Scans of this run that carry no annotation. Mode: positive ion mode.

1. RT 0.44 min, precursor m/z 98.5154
picco 53.9417: 38
picco 55.0183: 28
picco 55.9344: 1000
picco 56.9651: 340
picco 57.9349: 127
picco 59.9312: 73
picco 59.9555: 31
picco 61.9286: 57
picco 62.9258: 34
picco 62.9900: 127
picco 63.9429: 31
picco 77.9878: 107
picco 86.0044: 44
picco 86.9928: 44
picco 90.9466: 254
picco 91.0857: 42
picco 92.9863: 87
picco 93.9563: 79
picco 95.0092: 31
picco 95.0199: 29
picco 95.9979: 64
picco 97.0083: 118

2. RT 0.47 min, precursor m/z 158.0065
picco 55.9345: 229
picco 56.0492: 21
picco 56.9422: 20
picco 56.9648: 72
picco 70.0652: 23
picco 71.9293: 32
picco 72.9374: 78
picco 74.9305: 65
picco 76.9283: 23
picco 78.9966: 24
picco 90.9479: 75
picco 97.0076: 1000
picco 106.9636: 23
picco 108.9582: 388
picco 120.0242: 22
picco 125.0026: 28
picco 125.9609: 134
picco 126.9687: 176

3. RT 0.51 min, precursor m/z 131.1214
picco 45.0340: 57
picco 55.9346: 167
picco 56.0500: 63
picco 56.9648: 109
picco 62.9288: 74
picco 64.9273: 24
picco 70.0651: 72
picco 71.9514: 22
picco 78.9973: 28
picco 85.0757: 29
picco 88.0754: 24
picco 90.9023: 41
picco 97.0073: 1000
picco 98.9495: 27
picco 99.0031: 86
picco 108.9587: 61
picco 125.9606: 49
picco 126.9682: 38

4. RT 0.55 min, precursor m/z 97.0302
picco 47.9677: 50
picco 51.0224: 75
picco 53.9387: 74
picco 55.0284: 52
picco 55.9341: 1000
picco 56.0482: 86
picco 56.9647: 708
picco 57.9347: 291
picco 58.9625: 63
picco 58.9699: 51
picco 58.9967: 50
picco 62.9893: 139
picco 72.9357: 54
picco 74.9744: 47
picco 77.0080: 49
picco 78.0100: 91
picco 79.0063: 54
picco 81.9378: 52
picco 86.9928: 67
picco 90.9476: 199
picco 92.9855: 75
picco 95.0186: 361

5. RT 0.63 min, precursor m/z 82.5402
picco 44.9797: 28
picco 47.9837: 21
picco 54.9375: 33
picco 55.9345: 273
picco 56.9649: 1000
picco 58.9977: 197
picco 60.0002: 28
picco 60.9580: 27
picco 60.9939: 38
picco 71.9518: 201
picco 72.9376: 39
picco 74.9755: 58
picco 77.0085: 106
picco 78.0094: 65
picco 79.0049: 58
picco 79.9751: 24

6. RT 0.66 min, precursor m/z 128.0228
picco 45.0337: 30
picco 55.9346: 243
picco 56.0498: 31
picco 56.9649: 872
picco 57.9348: 29
picco 60.9578: 31
picco 70.0657: 21
picco 71.9519: 405
picco 74.9754: 55
picco 78.9972: 34
picco 84.9594: 38
picco 88.9784: 54
picco 89.9621: 52
picco 92.9858: 46
picco 97.0076: 1000
picco 97.9846: 38
picco 107.9726: 100
picco 110.9966: 64
picco 120.9811: 38
picco 123.0133: 37
picco 125.9611: 78
picco 125.9838: 296

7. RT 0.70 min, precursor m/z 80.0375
picco 44.9797: 55
picco 45.9805: 47
picco 45.9880: 77
picco 46.9956: 599
picco 48.9909: 38
picco 52.0188: 73
picco 53.0024: 42
picco 55.9349: 355
picco 56.9646: 1000
picco 58.9992: 42
picco 61.0102: 104
picco 62.0176: 59
picco 62.9913: 96
picco 63.9412: 44
picco 63.9965: 45
picco 64.0024: 77
picco 64.9840: 54
picco 65.9400: 46
picco 74.9761: 73
picco 77.0082: 96

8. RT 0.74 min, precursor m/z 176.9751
picco 55.0543: 61
picco 55.9341: 101
picco 56.9650: 395
picco 74.9316: 92
picco 79.0539: 82
picco 91.0539: 1000
picco 92.0569: 65
picco 92.9006: 168
picco 97.0078: 406
picco 105.0698: 76
picco 108.9580: 265
picco 110.9966: 76
picco 115.0545: 628
picco 116.0590: 84
picco 117.0688: 78
picco 125.9597: 71
picco 125.9824: 89
picco 126.9684: 154
picco 128.9629: 68
picco 138.9917: 156
picco 146.9331: 166
picco 174.9848: 164

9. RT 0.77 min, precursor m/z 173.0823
picco 55.9343: 72
picco 56.9649: 289
picco 71.9519: 51
picco 74.9309: 51
picco 78.9964: 54
picco 84.9596: 54
picco 90.9029: 255
picco 91.0548: 67
picco 92.9007: 92
picco 97.0075: 1000
picco 99.0039: 91
picco 108.9579: 131
picco 120.0233: 53
picco 120.9596: 43
picco 125.0014: 49
picco 125.9605: 150
picco 125.9829: 46
picco 126.9249: 88
picco 126.9683: 104
picco 138.9906: 79
picco 144.9349: 333
picco 146.9319: 115

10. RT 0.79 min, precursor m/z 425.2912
picco 69.0689: 205
picco 79.0219: 228
picco 95.0843: 226
picco 109.1034: 235
picco 119.0849: 205
picco 121.1013: 188
picco 138.9929: 199
picco 149.0115: 197
picco 153.0047: 294
picco 167.0236: 381
picco 182.9984: 222
picco 189.0079: 387
picco 195.0178: 292
picco 201.0038: 188
picco 212.0228: 211
picco 219.0171: 224
picco 237.0315: 364
picco 276.9350: 233
picco 331.2128: 201
picco 334.9055: 192
picco 337.2014: 207
picco 425.2878: 1000

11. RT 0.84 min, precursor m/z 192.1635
picco 56.0495: 108
picco 56.9649: 325
picco 58.0654: 193
picco 59.0490: 574
picco 62.9291: 976
picco 64.9277: 454
picco 70.0647: 162
picco 77.0382: 95
picco 79.0543: 150
picco 94.0413: 95
picco 97.0082: 120
picco 98.0964: 288
picco 98.9495: 461
picco 100.9475: 256
picco 107.0490: 390
picco 108.9584: 95
picco 110.9970: 114
picco 116.9662: 115
picco 121.9659: 1000
picco 122.0360: 113
picco 123.9645: 428
picco 138.9905: 123

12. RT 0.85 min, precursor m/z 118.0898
picco 51.9400: 32
picco 53.9385: 23
picco 55.0539: 55
picco 55.9346: 94
picco 56.9651: 200
picco 57.9346: 53
picco 58.0653: 1000
picco 59.0709: 40
picco 60.0439: 46
picco 62.9282: 22
picco 62.9907: 44
picco 67.9345: 31
picco 74.9304: 58
picco 76.9284: 37
picco 77.9884: 36
picco 78.9967: 25
picco 86.9929: 41
picco 95.0090: 21
picco 97.0081: 298
picco 108.9572: 95
picco 110.9964: 48
picco 115.0046: 38

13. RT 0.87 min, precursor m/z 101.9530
picco 55.9350: 105
picco 56.0491: 30
picco 56.9649: 1000
picco 57.9352: 80
picco 58.0651: 261
picco 58.9615: 39
picco 60.9598: 37
picco 62.9901: 286
picco 63.9991: 30
picco 64.9854: 30
picco 71.9515: 53
picco 74.9754: 60
picco 77.9879: 83
picco 86.9928: 139
picco 87.9804: 40
picco 88.0229: 140
picco 92.9859: 92
picco 95.0082: 46
picco 95.9982: 61
picco 97.0076: 560
picco 97.0292: 35
picco 99.0022: 59

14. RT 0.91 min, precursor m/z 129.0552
picco 45.0336: 69
picco 55.9345: 122
picco 56.0498: 72
picco 56.9650: 186
picco 58.0654: 240
picco 62.9291: 42
picco 70.0650: 45
picco 71.9513: 32
picco 78.9962: 42
picco 85.0758: 44
picco 97.0074: 1000
picco 99.0030: 33
picco 108.9581: 44
picco 110.9953: 22
picco 120.0228: 27
picco 123.9451: 39
picco 125.9603: 60
picco 126.9684: 24

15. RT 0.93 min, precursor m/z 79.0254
picco 44.9785: 302
picco 45.9829: 65
picco 46.9753: 62
picco 46.9955: 608
picco 48.0003: 53
picco 48.9922: 46
picco 55.9347: 337
picco 56.9650: 1000
picco 56.9999: 55
picco 59.9307: 43
picco 62.9896: 166
picco 63.9981: 228
picco 65.9921: 56
picco 76.5146: 71

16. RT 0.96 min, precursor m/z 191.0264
picco 55.0547: 92
picco 56.0499: 76
picco 56.9650: 374
picco 59.0492: 125
picco 62.9290: 1000
picco 64.9274: 486
picco 84.9597: 73
picco 91.0556: 127
picco 94.0414: 62
picco 97.0072: 63
picco 98.9502: 464
picco 100.9478: 140
picco 103.9569: 67
picco 107.0495: 147
picco 108.9591: 94
picco 116.9658: 143
picco 121.9663: 791
picco 122.0359: 101
picco 123.9641: 438
picco 126.9691: 88
picco 138.9904: 112
picco 144.9338: 70

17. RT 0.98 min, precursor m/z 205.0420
picco 53.0391: 89
picco 56.9648: 620
picco 67.0549: 134
picco 71.9519: 145
picco 79.0540: 126
picco 84.9600: 414
picco 91.0539: 275
picco 92.9864: 97
picco 95.0866: 93
picco 97.0068: 326
picco 104.0504: 79
picco 105.0697: 151
picco 108.9581: 109
picco 119.0860: 82
picco 120.9806: 332
picco 125.9833: 98
picco 138.9914: 1000
picco 139.0179: 159
picco 153.0063: 170
picco 156.9753: 83
picco 158.9908: 119
picco 174.9844: 360

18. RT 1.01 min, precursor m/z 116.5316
picco 55.9350: 639
picco 56.0497: 59
picco 56.9649: 288
picco 57.0577: 59
picco 57.9345: 92
picco 58.0651: 701
picco 59.9295: 38
picco 60.0452: 36
picco 62.0162: 36
picco 63.9418: 38
picco 67.9342: 47
picco 70.0652: 57
picco 72.9382: 169
picco 74.9304: 134
picco 76.9291: 44
picco 90.9489: 108
picco 92.9406: 40
picco 97.0070: 524
picco 97.9841: 82
picco 108.9580: 1000
picco 109.9593: 51
picco 110.9959: 61

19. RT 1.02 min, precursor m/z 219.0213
picco 53.0390: 191
picco 55.0544: 203
picco 55.9346: 127
picco 56.9650: 1000
picco 67.0547: 155
picco 69.0314: 102
picco 81.0704: 150
picco 84.9597: 318
picco 91.0545: 299
picco 93.0695: 117
picco 95.0848: 125
picco 97.0076: 133
picco 105.0700: 397
picco 107.0858: 145
picco 108.9589: 140
picco 119.0859: 122
picco 120.9816: 121
picco 134.9955: 161
picco 138.9913: 355
picco 149.0129: 112
picco 153.0078: 352
picco 194.9431: 128

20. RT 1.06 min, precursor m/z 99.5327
picco 44.9793: 33
picco 46.9944: 41
picco 55.9344: 496
picco 56.0501: 26
picco 56.9648: 1000
picco 57.9348: 147
picco 58.0646: 30
picco 58.9616: 30
picco 59.9306: 71
picco 62.9893: 247
picco 72.9377: 59
picco 74.9755: 93
picco 77.9889: 58
picco 79.0187: 34
picco 81.9387: 27
picco 86.9944: 26
picco 88.0240: 91
picco 90.9476: 161
picco 92.9864: 73
picco 94.9865: 26
picco 95.9981: 71
picco 97.0071: 390

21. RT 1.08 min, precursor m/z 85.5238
picco 53.0025: 37
picco 53.9373: 43
picco 54.0318: 44
picco 55.9345: 625
picco 56.0499: 61
picco 56.9345: 52
picco 56.9648: 1000
picco 57.9340: 33
picco 60.9587: 43
picco 62.9892: 92
picco 67.0458: 31
picco 69.0331: 43
picco 70.9718: 44
picco 71.9520: 298
picco 72.9355: 47
picco 74.9748: 94
picco 79.9740: 132

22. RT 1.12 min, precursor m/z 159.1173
picco 45.0338: 27
picco 55.9344: 151
picco 56.9649: 80
picco 70.0652: 37
picco 71.9295: 34
picco 72.9372: 69
picco 74.9311: 58
picco 76.9275: 25
picco 78.9980: 29
picco 90.9475: 63
picco 97.0075: 1000
picco 106.9632: 23
picco 108.9584: 304
picco 125.0034: 21
picco 125.9610: 126
picco 126.9691: 157

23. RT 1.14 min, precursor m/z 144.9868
picco 56.0499: 303
picco 56.9648: 513
picco 58.0652: 85
picco 62.9291: 1000
picco 64.9275: 434
picco 70.0650: 277
picco 71.9518: 144
picco 84.0679: 50
picco 84.9600: 56
picco 97.0073: 583
picco 98.9497: 286
picco 99.0032: 145
picco 99.0915: 245
picco 100.9481: 148
picco 108.9593: 52
picco 110.9964: 51
picco 117.0137: 41
picco 120.9801: 42
picco 121.9662: 97
picco 125.9830: 115
picco 126.9680: 55
picco 138.9916: 77

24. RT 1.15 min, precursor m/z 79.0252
picco 44.9799: 341
picco 45.9872: 186
picco 46.9748: 40
picco 46.9950: 677
picco 47.9660: 53
picco 55.9345: 347
picco 56.9648: 1000
picco 57.9331: 52
picco 61.0112: 43
picco 62.0190: 50
picco 62.9902: 201
picco 63.9424: 56
picco 63.9984: 122
picco 72.9371: 56
picco 76.5144: 156

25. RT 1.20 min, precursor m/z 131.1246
picco 45.0341: 40
picco 55.9343: 116
picco 56.0497: 67
picco 56.9649: 116
picco 58.0653: 36
picco 60.9590: 21
picco 62.9292: 127
picco 64.9269: 25
picco 70.0649: 52
picco 78.9963: 35
picco 85.0766: 31
picco 90.9021: 26
picco 97.0074: 1000
picco 98.9504: 34
picco 99.0032: 71
picco 108.9579: 33
picco 111.0228: 20
picco 120.0227: 30
picco 123.9440: 21
picco 125.9591: 47
picco 125.9835: 21

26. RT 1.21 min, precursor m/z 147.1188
picco 45.0332: 35
picco 55.9341: 34
picco 56.0495: 363
picco 56.9652: 289
picco 58.0650: 96
picco 62.9291: 1000
picco 64.9272: 422
picco 65.0384: 34
picco 70.0653: 246
picco 83.0604: 42
picco 84.0677: 46
picco 88.0745: 54
picco 91.0538: 48
picco 97.0075: 638
picco 98.9499: 336
picco 99.0030: 223
picco 99.0912: 293
picco 100.9482: 140
picco 108.9568: 35
picco 121.9665: 67
picco 125.9605: 32
picco 126.9688: 39

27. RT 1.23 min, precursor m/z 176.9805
picco 55.9340: 97
picco 56.9648: 812
picco 65.0388: 76
picco 67.0550: 68
picco 74.9312: 152
picco 76.9277: 69
picco 84.9595: 81
picco 91.0541: 1000
picco 92.0572: 90
picco 92.9014: 196
picco 97.0074: 620
picco 108.9580: 285
picco 109.9770: 110
picco 110.9964: 92
picco 115.0542: 957
picco 116.0604: 84
picco 125.9846: 85
picco 126.9699: 128
picco 128.9211: 83
picco 138.9916: 134
picco 146.9319: 291
picco 174.9846: 235

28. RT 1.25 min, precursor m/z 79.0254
picco 44.9800: 593
picco 45.3644: 66
picco 45.9878: 104
picco 46.9759: 61
picco 46.9857: 61
picco 46.9947: 389
picco 47.9670: 45
picco 48.9900: 66
picco 53.9407: 57
picco 54.9365: 64
picco 55.9342: 209
picco 56.9648: 1000
picco 62.9900: 103
picco 63.9981: 412
picco 65.9922: 59
picco 67.3931: 44
picco 67.5104: 71
picco 70.0123: 108
picco 74.9736: 61
picco 76.5156: 59

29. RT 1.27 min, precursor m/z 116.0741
picco 45.0340: 30
picco 55.0539: 46
picco 55.9346: 447
picco 56.0496: 51
picco 56.9346: 23
picco 56.9648: 151
picco 57.9350: 54
picco 58.0651: 295
picco 62.9301: 27
picco 63.9280: 32
picco 63.9425: 38
picco 64.9270: 30
picco 72.9379: 96
picco 74.9318: 88
picco 76.9286: 45
picco 87.0911: 26
picco 90.9479: 171
picco 97.0070: 212
picco 97.9840: 39
picco 108.9582: 1000
picco 110.9601: 33
picco 110.9971: 22

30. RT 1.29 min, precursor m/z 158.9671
picco 45.0344: 24
picco 55.9345: 189
picco 56.9650: 89
picco 70.0654: 43
picco 71.9293: 26
picco 72.9374: 63
picco 74.9310: 60
picco 78.9975: 45
picco 88.0761: 22
picco 90.9484: 59
picco 91.0536: 24
picco 97.0077: 1000
picco 108.9584: 333
picco 120.0239: 25
picco 125.0027: 31
picco 125.9613: 109
picco 126.9688: 160

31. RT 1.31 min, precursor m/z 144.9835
picco 56.0499: 337
picco 56.9651: 400
picco 58.0652: 74
picco 62.9291: 1000
picco 64.9270: 388
picco 70.0649: 224
picco 71.9520: 142
picco 74.9756: 53
picco 84.9597: 76
picco 92.9858: 47
picco 97.0077: 554
picco 98.9499: 343
picco 99.0023: 138
picco 99.0916: 269
picco 100.9485: 151
picco 107.9727: 45
picco 108.9585: 85
picco 120.9805: 47
picco 121.9657: 102
picco 123.9643: 64
picco 125.9840: 93
picco 138.9918: 104

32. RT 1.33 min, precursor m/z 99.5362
picco 53.0380: 33
picco 53.9402: 30
picco 54.0327: 30
picco 55.9347: 655
picco 56.9649: 1000
picco 57.9344: 91
picco 58.0678: 37
picco 58.9617: 38
picco 58.9723: 29
picco 59.9296: 60
picco 62.9906: 203
picco 64.9867: 29
picco 72.9358: 91
picco 74.9753: 43
picco 77.9884: 118
picco 86.9937: 220
picco 88.0234: 57
picco 90.9471: 41
picco 92.9860: 188
picco 95.0190: 40
picco 95.9988: 73
picco 97.0073: 571

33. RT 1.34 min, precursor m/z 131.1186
picco 45.0336: 64
picco 55.9348: 114
picco 56.0499: 35
picco 56.9648: 125
picco 58.0654: 21
picco 62.9292: 99
picco 64.9275: 21
picco 70.0657: 43
picco 78.9980: 26
picco 85.0755: 44
picco 90.9035: 36
picco 97.0076: 1000
picco 98.9504: 25
picco 99.0033: 88
picco 108.9581: 25
picco 117.0144: 27
picco 125.9612: 23
picco 125.9845: 24

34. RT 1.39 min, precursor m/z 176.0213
picco 53.0389: 149
picco 55.9343: 164
picco 56.9650: 958
picco 65.0385: 144
picco 71.9511: 129
picco 74.9306: 210
picco 76.9272: 125
picco 84.9589: 186
picco 90.9038: 128
picco 91.0541: 1000
picco 92.9012: 312
picco 97.0076: 912
picco 108.9577: 240
picco 110.9117: 115
picco 115.0543: 477
picco 117.0710: 130
picco 125.9610: 124
picco 126.9686: 347
picco 138.9918: 317
picco 146.9325: 423
picco 152.0237: 161
picco 153.0084: 135

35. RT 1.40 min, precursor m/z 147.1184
picco 45.0338: 32
picco 55.9337: 33
picco 56.0494: 302
picco 56.9647: 202
picco 58.0654: 51
picco 62.9291: 1000
picco 64.9272: 405
picco 70.0651: 255
picco 84.0668: 38
picco 88.0759: 49
picco 91.0541: 32
picco 97.0080: 661
picco 98.9503: 300
picco 99.0036: 162
picco 99.0918: 338
picco 100.0945: 41
picco 100.9489: 153
picco 108.9584: 69
picco 117.0151: 37
picco 121.9668: 39
picco 123.9650: 74
picco 126.9697: 41

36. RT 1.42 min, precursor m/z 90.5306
picco 53.9393: 37
picco 55.9345: 1000
picco 56.9355: 22
picco 56.9650: 246
picco 57.9348: 82
picco 59.9304: 48
picco 72.9372: 67
picco 81.9380: 41

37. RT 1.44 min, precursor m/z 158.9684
picco 55.9346: 175
picco 56.9651: 87
picco 70.0653: 63
picco 71.9289: 38
picco 72.9371: 61
picco 74.9307: 60
picco 76.9277: 26
picco 78.9968: 55
picco 88.0754: 25
picco 90.9477: 66
picco 97.0074: 1000
picco 106.9628: 26
picco 108.9585: 328
picco 123.9453: 24
picco 125.0025: 23
picco 125.9609: 104
picco 126.9687: 154

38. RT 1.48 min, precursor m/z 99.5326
picco 52.0174: 35
picco 55.9348: 574
picco 56.0493: 44
picco 56.9647: 1000
picco 57.9349: 140
picco 58.0298: 44
picco 58.0647: 45
picco 59.9301: 120
picco 62.9288: 33
picco 62.9899: 370
picco 63.9919: 32
picco 71.9527: 40
picco 72.9373: 105
picco 74.9748: 44
picco 77.9886: 42
picco 78.9977: 43
picco 86.9932: 135
picco 88.0245: 93
picco 90.9483: 102
picco 92.9849: 111
picco 95.9997: 151
picco 97.0075: 323

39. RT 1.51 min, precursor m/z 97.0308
picco 44.9795: 100
picco 52.0267: 111
picco 53.9396: 58
picco 55.0297: 54
picco 55.0555: 52
picco 55.9344: 1000
picco 56.9348: 52
picco 56.9648: 444
picco 57.9351: 109
picco 62.9902: 205
picco 64.9276: 52
picco 67.9234: 97
picco 71.9524: 87
picco 72.9358: 58
picco 78.0079: 153
picco 79.0035: 74
picco 81.9364: 130
picco 86.9937: 222
picco 87.0046: 122
picco 90.9473: 222
picco 95.0192: 499
picco 95.0485: 61

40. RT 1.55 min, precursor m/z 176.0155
picco 55.9347: 136
picco 56.9651: 755
picco 65.0383: 84
picco 74.9306: 138
picco 76.9273: 103
picco 84.9599: 116
picco 90.9034: 85
picco 91.0542: 1000
picco 92.9004: 273
picco 97.0076: 750
picco 108.9586: 225
picco 109.9781: 102
picco 115.0538: 485
picco 117.0574: 82
picco 125.9602: 100
picco 125.9831: 92
picco 126.9694: 189
picco 128.9644: 96
picco 138.9920: 213
picco 146.9325: 304
picco 146.9727: 88
picco 152.0239: 147

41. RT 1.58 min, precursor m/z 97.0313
picco 44.9792: 78
picco 53.0391: 43
picco 53.9394: 98
picco 54.0346: 89
picco 55.0552: 65
picco 55.9346: 1000
picco 56.9648: 782
picco 57.9352: 151
picco 62.9910: 128
picco 65.9267: 47
picco 71.9276: 95
picco 72.9370: 176
picco 77.0111: 46
picco 77.9870: 56
picco 79.0054: 53
picco 86.9929: 44
picco 88.9665: 52
picco 89.9636: 54
picco 90.9475: 372
picco 92.9873: 73
picco 95.0189: 335
picco 95.0488: 44

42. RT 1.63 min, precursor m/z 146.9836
picco 45.0344: 45
picco 56.0495: 410
picco 56.9649: 276
picco 58.0648: 121
picco 62.9290: 1000
picco 64.9273: 450
picco 65.0379: 35
picco 70.0654: 285
picco 84.0686: 69
picco 88.0750: 95
picco 91.0550: 54
picco 97.0078: 632
picco 98.9503: 298
picco 99.0034: 221
picco 99.0916: 377
picco 100.9484: 196
picco 108.9587: 52
picco 117.0143: 63
picco 121.9657: 69
picco 123.9638: 33
picco 125.9837: 46
picco 126.9681: 38

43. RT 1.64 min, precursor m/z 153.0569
picco 55.0537: 150
picco 55.9344: 139
picco 56.9649: 1000
picco 64.9270: 188
picco 71.9510: 135
picco 72.9366: 151
picco 74.9305: 149
picco 76.9275: 125
picco 79.0540: 121
picco 90.9480: 159
picco 97.0077: 213
picco 108.9578: 538
picco 113.9788: 137
picco 116.9668: 250
picco 118.0359: 184
picco 123.0136: 872
picco 124.0143: 166
picco 125.0111: 307
picco 125.9609: 360
picco 125.9824: 205
picco 126.9690: 579
picco 135.9462: 172

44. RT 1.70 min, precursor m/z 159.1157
picco 45.0340: 34
picco 55.9345: 143
picco 56.9650: 99
picco 70.0648: 48
picco 71.9292: 35
picco 72.9370: 61
picco 74.9307: 65
picco 76.9279: 34
picco 78.9972: 30
picco 90.9477: 65
picco 97.0076: 1000
picco 108.9583: 333
picco 120.0232: 21
picco 123.9455: 26
picco 125.9610: 100
picco 126.9691: 163

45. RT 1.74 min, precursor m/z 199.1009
picco 53.0387: 104
picco 55.9345: 837
picco 56.9650: 344
picco 65.0391: 90
picco 67.0543: 94
picco 72.9373: 175
picco 79.0541: 208
picco 81.0700: 184
picco 89.9397: 105
picco 90.9474: 219
picco 91.0543: 461
picco 97.0074: 565
picco 105.0699: 99
picco 108.9580: 1000
picco 123.9459: 171
picco 125.0021: 147
picco 125.9608: 503
picco 126.9685: 570
picco 128.9516: 108
picco 146.9606: 202
picco 174.9847: 287
picco 176.9798: 96

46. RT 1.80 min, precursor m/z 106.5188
picco 45.0342: 97
picco 46.9956: 152
picco 51.0237: 96
picco 53.9392: 369
picco 55.9343: 472
picco 56.9647: 1000
picco 62.9280: 163
picco 62.9903: 396
picco 65.0393: 158
picco 67.9527: 76
picco 71.9509: 99
picco 74.9754: 77
picco 88.9509: 155
picco 88.9788: 866
picco 92.9855: 75
picco 96.0064: 73
picco 96.9853: 114
picco 97.0077: 982
picco 97.9527: 73
picco 97.9834: 604
picco 99.0026: 258
picco 99.9466: 99

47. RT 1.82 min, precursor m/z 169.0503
picco 53.0388: 34
picco 55.0545: 35
picco 56.9649: 1000
picco 71.9519: 378
picco 74.9756: 54
picco 78.9972: 43
picco 84.9598: 538
picco 89.9623: 63
picco 91.0535: 70
picco 92.9855: 46
picco 97.0070: 644
picco 102.9700: 88
picco 107.9730: 108
picco 108.9583: 37
picco 110.9961: 45
picco 115.0532: 35
picco 116.9662: 71
picco 120.9808: 204
picco 125.9833: 315
picco 136.0458: 42
picco 138.9911: 947
picco 157.0021: 48

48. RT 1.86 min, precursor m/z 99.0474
picco 44.9793: 39
picco 46.9956: 32
picco 53.0389: 87
picco 54.0345: 62
picco 55.9344: 633
picco 56.9648: 1000
picco 57.9346: 90
picco 59.9310: 27
picco 60.0431: 38
picco 61.0092: 27
picco 62.9899: 244
picco 67.0548: 31
picco 68.9814: 30
picco 71.9513: 57
picco 72.9366: 69
picco 77.9871: 92
picco 84.9959: 28
picco 86.9924: 73
picco 90.9484: 49
picco 92.9874: 82
picco 97.0072: 237

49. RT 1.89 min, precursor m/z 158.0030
picco 45.0343: 21
picco 55.9344: 146
picco 56.9651: 83
picco 70.0651: 39
picco 71.9295: 29
picco 72.9371: 57
picco 74.9309: 78
picco 76.9283: 21
picco 78.9970: 32
picco 90.9476: 57
picco 97.0075: 1000
picco 106.9631: 28
picco 108.9580: 302
picco 120.0238: 22
picco 125.0024: 31
picco 125.9614: 112
picco 126.9689: 130

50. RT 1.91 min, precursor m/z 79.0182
picco 44.9800: 216
picco 46.9952: 1000
picco 47.9660: 77
picco 48.9920: 62
picco 55.9219: 62
picco 55.9342: 343
picco 56.9657: 687
picco 57.9365: 66
picco 58.9604: 69
picco 62.0189: 94
picco 62.9899: 396
picco 63.9915: 98
picco 63.9988: 233
picco 64.9982: 73
picco 65.9932: 62
picco 67.5107: 128
picco 77.0093: 60

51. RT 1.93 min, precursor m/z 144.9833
picco 56.0498: 330
picco 56.9646: 495
picco 58.0650: 130
picco 62.9289: 1000
picco 64.9273: 468
picco 70.0653: 247
picco 71.9519: 117
picco 84.9603: 69
picco 88.0749: 52
picco 91.0534: 60
picco 97.0077: 617
picco 98.9499: 415
picco 99.0027: 209
picco 99.0920: 346
picco 100.9484: 168
picco 107.9724: 68
picco 108.9589: 78
picco 120.9813: 65
picco 121.9669: 66
picco 123.9648: 59
picco 125.9837: 110
picco 138.9915: 137

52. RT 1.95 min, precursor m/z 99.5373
picco 44.9801: 81
picco 53.9385: 44
picco 55.9346: 779
picco 56.0506: 42
picco 56.9647: 1000
picco 57.0699: 39
picco 57.9348: 140
picco 58.9603: 64
picco 62.9898: 597
picco 71.9522: 41
picco 72.9367: 41
picco 74.9755: 100
picco 77.9880: 99
picco 81.9790: 46
picco 86.9924: 224
picco 89.9639: 42
picco 89.9996: 69
picco 90.9490: 219
picco 92.9854: 174
picco 95.9979: 142
picco 97.0073: 530
picco 97.0289: 142

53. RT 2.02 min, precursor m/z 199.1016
picco 53.0385: 137
picco 55.9346: 1000
picco 56.9648: 441
picco 71.9297: 91
picco 72.9371: 210
picco 79.0543: 257
picco 81.0700: 187
picco 89.9397: 158
picco 90.9475: 200
picco 91.0539: 566
picco 97.0073: 725
picco 105.0702: 116
picco 108.9583: 981
picco 123.9451: 149
picco 125.0021: 109
picco 125.9610: 619
picco 126.9691: 719
picco 131.9743: 161
picco 138.9918: 164
picco 146.9611: 208
picco 174.9846: 321
picco 176.9812: 95

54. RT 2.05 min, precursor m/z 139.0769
picco 53.0387: 92
picco 55.9349: 146
picco 56.9420: 190
picco 56.9648: 1000
picco 63.9981: 129
picco 65.0381: 99
picco 67.9350: 129
picco 79.0221: 140
picco 80.9451: 253
picco 90.9485: 92
picco 91.0540: 131
picco 97.0072: 131
picco 108.9584: 703
picco 112.9861: 198
picco 114.9718: 91
picco 116.9663: 980
picco 118.9441: 97
picco 125.9832: 117
picco 126.9693: 635
picco 131.9538: 146
picco 134.9775: 102
picco 136.9535: 213

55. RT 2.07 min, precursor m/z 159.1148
picco 55.9344: 141
picco 56.9648: 95
picco 70.0657: 33
picco 71.9292: 28
picco 72.9368: 57
picco 74.9314: 66
picco 76.9283: 22
picco 78.9969: 39
picco 90.9474: 54
picco 97.0076: 1000
picco 108.9586: 245
picco 120.0231: 20
picco 123.9450: 23
picco 125.0031: 23
picco 125.9611: 81
picco 126.9686: 139

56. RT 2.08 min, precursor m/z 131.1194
picco 45.0340: 47
picco 55.9346: 112
picco 56.0494: 54
picco 56.9649: 153
picco 62.9291: 81
picco 64.9277: 23
picco 70.0645: 57
picco 78.9972: 25
picco 83.0609: 21
picco 85.0762: 35
picco 90.9030: 40
picco 97.0077: 1000
picco 98.9501: 46
picco 99.0032: 98
picco 108.9578: 53
picco 117.0127: 25
picco 125.9610: 43

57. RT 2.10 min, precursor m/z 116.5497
picco 55.0544: 71
picco 55.9343: 590
picco 56.9352: 42
picco 56.9649: 304
picco 57.0574: 57
picco 57.9348: 136
picco 58.0652: 733
picco 65.0392: 49
picco 71.9516: 59
picco 72.0794: 46
picco 72.9375: 168
picco 74.9307: 253
picco 76.9286: 67
picco 88.9793: 58
picco 90.9473: 230
picco 92.9840: 49
picco 97.0078: 572
picco 99.0115: 46
picco 107.9760: 56
picco 108.9589: 1000
picco 109.9574: 65
picco 110.9594: 63

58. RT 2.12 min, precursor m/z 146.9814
picco 45.0339: 32
picco 56.0498: 445
picco 56.9649: 283
picco 58.0652: 85
picco 62.9291: 1000
picco 64.9271: 563
picco 70.0652: 296
picco 71.0673: 28
picco 83.0601: 30
picco 84.0678: 39
picco 88.0762: 73
picco 91.0539: 96
picco 97.0074: 713
picco 98.9500: 361
picco 99.0032: 204
picco 99.0918: 459
picco 100.9477: 196
picco 108.9573: 43
picco 121.9655: 77
picco 125.9844: 39
picco 126.9707: 34
picco 138.9910: 37

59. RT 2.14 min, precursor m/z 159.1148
picco 45.0342: 20
picco 55.9344: 135
picco 56.9649: 86
picco 70.0654: 33
picco 72.9372: 53
picco 74.9306: 60
picco 76.9281: 36
picco 78.9968: 33
picco 90.9475: 52
picco 97.0075: 1000
picco 108.9580: 249
picco 120.0237: 20
picco 125.0024: 25
picco 125.9607: 89
picco 126.9686: 168

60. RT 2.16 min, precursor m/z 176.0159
picco 55.9346: 85
picco 56.9650: 791
picco 65.0379: 63
picco 74.9303: 108
picco 76.9283: 116
picco 79.0534: 85
picco 84.9589: 86
picco 90.9461: 58
picco 91.0540: 1000
picco 92.9007: 259
picco 97.0072: 720
picco 105.0703: 72
picco 108.9583: 254
picco 109.9769: 90
picco 115.0539: 407
picco 125.9606: 101
picco 125.9839: 115
picco 126.9684: 230
picco 138.9905: 141
picco 146.9325: 285
picco 146.9746: 72
picco 152.0228: 66

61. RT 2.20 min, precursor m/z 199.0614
picco 53.0386: 127
picco 55.9346: 1000
picco 56.9648: 327
picco 65.0387: 114
picco 72.9372: 209
picco 79.0541: 185
picco 81.0706: 149
picco 89.9396: 87
picco 90.9477: 165
picco 91.0540: 511
picco 97.0075: 586
picco 105.0701: 93
picco 106.9627: 91
picco 108.9583: 912
picco 123.9450: 147
picco 125.0024: 83
picco 125.9609: 401
picco 126.9685: 385
picco 131.9741: 148
picco 146.9610: 116
picco 174.9849: 217
picco 176.9810: 100

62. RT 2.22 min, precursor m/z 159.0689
picco 55.9346: 135
picco 56.9650: 89
picco 70.0657: 35
picco 71.9291: 34
picco 72.9370: 53
picco 74.9309: 67
picco 78.9968: 53
picco 90.9474: 45
picco 97.0076: 1000
picco 108.9582: 299
picco 120.0231: 24
picco 125.0020: 36
picco 125.9610: 85
picco 126.9690: 152

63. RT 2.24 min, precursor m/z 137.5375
picco 55.9346: 225
picco 56.9648: 814
picco 57.9340: 68
picco 63.9980: 143
picco 65.0381: 417
picco 79.0208: 112
picco 79.0537: 62
picco 80.9459: 69
picco 91.0539: 1000
picco 92.0582: 73
picco 97.0085: 328
picco 104.0166: 63
picco 106.9627: 63
picco 108.9587: 123
picco 110.9964: 118
picco 114.9729: 65
picco 115.9693: 102
picco 116.9664: 763
picco 124.9741: 86
picco 126.9691: 130
picco 130.9584: 112
picco 131.9526: 240

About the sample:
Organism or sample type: Psiadia dentata
Material: leaves
Method: MS/MS collision energy 40 eV, positive mode
Dataset: LC-MS/MS analysis of Psiadia dentata from Reunion Island
Repository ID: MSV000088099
